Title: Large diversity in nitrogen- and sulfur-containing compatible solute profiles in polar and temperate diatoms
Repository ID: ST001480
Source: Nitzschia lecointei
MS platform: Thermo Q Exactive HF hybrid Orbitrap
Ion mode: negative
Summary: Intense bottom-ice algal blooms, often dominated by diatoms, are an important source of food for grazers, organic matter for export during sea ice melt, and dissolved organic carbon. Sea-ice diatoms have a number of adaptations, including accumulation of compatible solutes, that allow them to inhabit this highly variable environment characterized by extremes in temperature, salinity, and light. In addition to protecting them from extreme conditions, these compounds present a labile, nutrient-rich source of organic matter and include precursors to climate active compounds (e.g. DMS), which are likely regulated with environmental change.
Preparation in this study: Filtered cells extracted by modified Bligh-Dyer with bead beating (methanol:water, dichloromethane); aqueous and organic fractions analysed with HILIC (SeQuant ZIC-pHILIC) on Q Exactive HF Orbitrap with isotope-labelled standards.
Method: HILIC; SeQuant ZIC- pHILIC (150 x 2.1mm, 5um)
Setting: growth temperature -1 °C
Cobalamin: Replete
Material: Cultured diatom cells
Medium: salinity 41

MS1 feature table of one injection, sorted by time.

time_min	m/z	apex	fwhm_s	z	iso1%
7.95	171.139	8.0e4	6	-	-
7.97	109.040	7.0e5	16	-	-
7.97	92.024	4.0e5	12	-	-
7.97	65.013	3.9e5	12	-	-
7.97	134.035	3.3e5	17	-	-
7.97	107.043	2.8e5	17	-	-
7.97	163.062	2.6e5	10	-	-
7.97	65.997	2.2e5	16	-	-
7.97	110.035	2.2e5	10	-	-
7.97	136.051	2.1e5	13	-	-
7.97	122.035	2.0e5	8	-	-
7.97	159.067	2.0e5	11	-	-
7.97	150.067	1.8e5	20	-	-
7.97	95.024	1.7e5	4	-	-
7.97	82.029	1.6e5	38	-	-
7.97	189.078	1.4e5	16	-	-
7.97	107.024	1.4e5	7	-	-
7.97	96.056	1.2e5	9	-	-
7.97	111.055	1.1e5	9	-	-
7.97	177.078	1.0e5	15	-	-
7.97	110.925	8.2e4	10	-	-
7.98	134.864	4.6e5	136	-	-
8.00	81.045	1.4e5	20	-	-
8.01	169.833	5.1e5	49	-	-
8.01	107.037	7.3e4	8	-	-
8.03	146.045	1.9e5	20	-	-
8.03	352.008	9.4e4	9	-	-
8.04	272.081	2.9e5	20	-	-
8.04	135.894	2.5e5	59	-	-
8.04	203.082	1.5e5	13	-	-
8.04	88.987	1.3e5	26	-	-
8.04	114.019	1.1e5	19	-	-
8.04	214.082	8.7e4	6	-	-
8.05	60.957	1.8e5	26	-	-
8.05	125.035	1.3e5	13	-	-
8.05	148.952	9.1e4	6	-	-
8.07	170.832	1.2e5	15	-	-
8.07	105.018	5.8e4	6	-	-
8.08	114.935	2.7e5	62	-	-
8.10	148.051	3.0e5	7	-	-
8.10	90.009	1.5e5	5	-	-
8.10	200.094	8.1e4	9	-	-
8.11	430.086	2.9e5	11	-	-
8.11	155.500	1.9e5	13	-	-
8.11	227.456	1.0e5	10	-	-
8.13	246.057	4.1e5	122	-	-
8.14	214.957	1.6e5	33	-	-
8.14	61.027	1.5e5	13	-	-
8.14	159.001	1.3e5	31	-	-
8.16	212.960	3.9e5	66	-	-
8.16	188.093	1.3e5	20	-	-
8.16	213.073	1.1e5	5	-	-
8.17	61.001	6.5e5	19	-	-
8.17	439.053	1.3e5	91	-	-
8.17	366.090	8.0e4	10	-	-
8.19	208.934	3.3e5	10	-	-
8.19	154.899	1.3e5	8	-	-
8.19	345.005	7.1e4	12	-	-
8.21	128.891	2.0e5	9	-	-
8.21	61.017	2.0e5	38	-	-
8.21	439.071	1.8e5	133	-	-
8.21	210.931	1.6e5	9	-	-
8.21	169.098	8.1e4	11	-	-
8.22	332.994	4.1e5	20	-	-
8.24	60.979	1.2e5	27	-	-
8.25	286.913	7.0e4	7	-	-
8.25	311.169	6.6e4	14	-	-
8.27	60.983	5.2e5	41	-	-
8.27	61.011	7.8e4	10	-	-
8.28	171.139	7.6e4	7	-	-
8.30	564.276	1.4e5	17	-	-
8.31	323.023	9.0e4	28	-	-
8.31	209.024	5.9e4	10	-	-
8.33	61.001	5.8e5	8	-	-
8.33	155.102	6.8e4	6	-	-
8.34	224.972	8.4e4	15	-	-
8.34	210.059	7.7e4	29	-	-
8.36	128.891	2.4e5	9	-	-
8.36	248.925	1.4e5	34	-	-
8.36	313.007	7.8e4	19	-	-
8.36	368.958	7.3e4	13	-	-
8.39	96.008	7.4e4	14	-	-
8.39	99.019	7.4e4	8	-	-
8.41	95.024	1.3e5	9	-	-
8.41	114.019	8.3e4	10	-	-
8.41	198.078	7.5e4	7	-	-
8.41	84.008	7.2e4	8	-	-
8.41	173.083	6.1e4	19	-	-
8.41	74.024	5.2e4	6	-	-
8.42	145.051	3.5e5	6	-	-
8.42	92.024	3.4e5	6	-	-
8.42	65.013	2.8e5	5	-	-
8.42	121.051	2.3e5	7	-	-
8.42	82.040	2.2e5	7	-	-
8.42	107.043	2.1e5	9	-	-
8.42	131.035	2.0e5	6	-	-
8.42	68.013	1.8e5	7	-	-
8.42	65.997	1.6e5	6	-	-
8.42	186.078	1.6e5	7	-	-
8.42	122.035	1.3e5	10	-	-
8.42	177.078	9.8e4	8	-	-
8.42	123.055	9.6e4	19	-	-
8.42	175.062	8.4e4	14	-	-
8.42	144.056	8.0e4	6	-	-
8.42	143.107	7.5e4	19	-	-
8.42	111.019	7.4e4	10	-	-
8.45	115.075	7.3e4	47	-	-
8.45	137.891	5.0e4	14	-	-
8.47	147.065	4.0e5	15	-	-
8.47	60.957	1.2e5	34	-	-
8.47	73.028	1.1e5	22	-	-
8.47	87.044	5.2e4	18	-	-
8.55	60.967	5.0e5	5	-	-
8.55	154.899	1.9e5	4	-	-
8.55	126.903	5.5e4	14	-	-
8.55	325.185	5.1e4	6	-	-
8.56	61.017	3.2e5	10	-	-
8.56	196.065	1.7e5	72	-	-
8.56	71.013	1.2e5	33	-	-
8.58	61.001	2.4e5	7	-	-
8.58	129.018	2.0e5	23	-	-
8.58	256.237	7.2e4	15	-	-
8.61	130.040	2.6e5	5	-	-
8.61	210.932	6.0e4	9	-	-
8.61	131.889	5.1e4	6	-	-
8.62	145.051	4.6e5	4	-	-
8.62	65.013	3.9e5	4	-	-
8.62	91.029	3.5e5	6	-	-
8.62	157.051	2.2e5	5	-	-
8.62	82.040	2.1e5	6	-	-
8.62	124.051	1.8e5	5	-	-
8.62	65.997	1.7e5	8	-	-
8.62	107.024	1.6e5	13	-	-
8.62	61.005	1.4e5	5	-	-
8.62	86.024	1.2e5	18	-	-
8.62	60.979	1.0e5	8	-	-
8.62	173.083	9.2e4	6	-	-
8.62	125.035	8.6e4	15	-	-
8.62	189.077	7.2e4	14	-	-
8.62	110.898	5.0e4	6	-	-
8.64	60.983	4.3e5	21	-	-
8.64	101.023	6.9e4	25	-	-
8.64	115.039	6.4e4	14	-	-
8.64	170.832	6.1e4	14	-	-
8.67	129.892	5.6e4	8	-	-
8.69	92.049	4.8e4	6	-	-
8.72	137.940	5.2e4	5	-	-
8.73	61.017	3.5e5	5	-	-
8.73	155.101	1.7e5	5	-	-
8.73	108.019	9.7e4	6	-	-
8.73	99.019	8.5e4	15	-	-
8.73	114.019	7.8e4	19	-	-
8.73	137.035	6.9e4	19	-	-
8.73	81.045	6.0e4	22	-	-
8.73	61.004	5.8e4	11	-	-
8.75	60.967	4.0e5	6	-	-
8.75	154.899	2.0e5	6	-	-
8.75	310.028	1.2e5	31	-	-
8.75	97.972	5.3e4	20	-	-
8.76	60.979	7.2e4	9	-	-
8.76	137.891	6.5e4	7	-	-
8.78	61.000	3.6e5	11	-	-
8.78	154.505	1.8e5	23	-	-
8.78	61.005	1.0e5	20	-	-
8.78	60.979	9.0e4	22	-	-
8.78	101.060	5.5e4	6	-	-
8.79	96.975	2.7e5	67	-	-
8.79	368.958	8.3e4	31	-	-
8.81	116.024	9.6e4	9	-	-
8.84	61.001	3.7e5	8	-	-
8.85	198.078	8.9e4	6	-	-
8.87	107.035	5.3e5	5	-	-
8.87	248.054	1.7e5	76	-	-
8.89	65.013	2.6e5	6	-	-
8.89	147.067	1.1e5	14	-	-
8.89	96.984	5.0e4	15	-	-
8.90	60.983	3.4e5	6	-	-
8.90	155.036	2.3e5	35	-	-
8.90	154.965	2.2e5	50	-	-
8.90	313.007	5.8e4	14	-	-
8.92	158.000	3.2e5	67	-	-
8.92	89.969	1.6e5	21	-	-
8.92	152.986	1.6e5	22	-	-
8.92	209.024	7.5e4	29	-	-
8.92	323.023	5.6e4	11	-	-
8.93	212.948	3.8e5	64	1	19
8.93	346.872	6.4e4	8	-	-
8.95	155.105	8.5e4	7	-	-
8.95	154.821	6.8e4	8	-	-
8.95	154.859	5.3e4	17	-	-
8.96	81.952	1.2e5	43	-	-
8.96	95.983	8.2e4	28	-	-
8.96	256.237	4.8e4	12	-	-
8.98	118.040	2.5e5	8	-	-
8.98	157.051	2.5e5	4	-	-
8.98	121.051	2.3e5	6	-	-
8.98	136.051	2.3e5	8	-	-
8.98	61.017	1.3e5	7	-	-
8.98	61.036	8.1e4	17	-	-
8.98	225.089	7.4e4	6	-	-
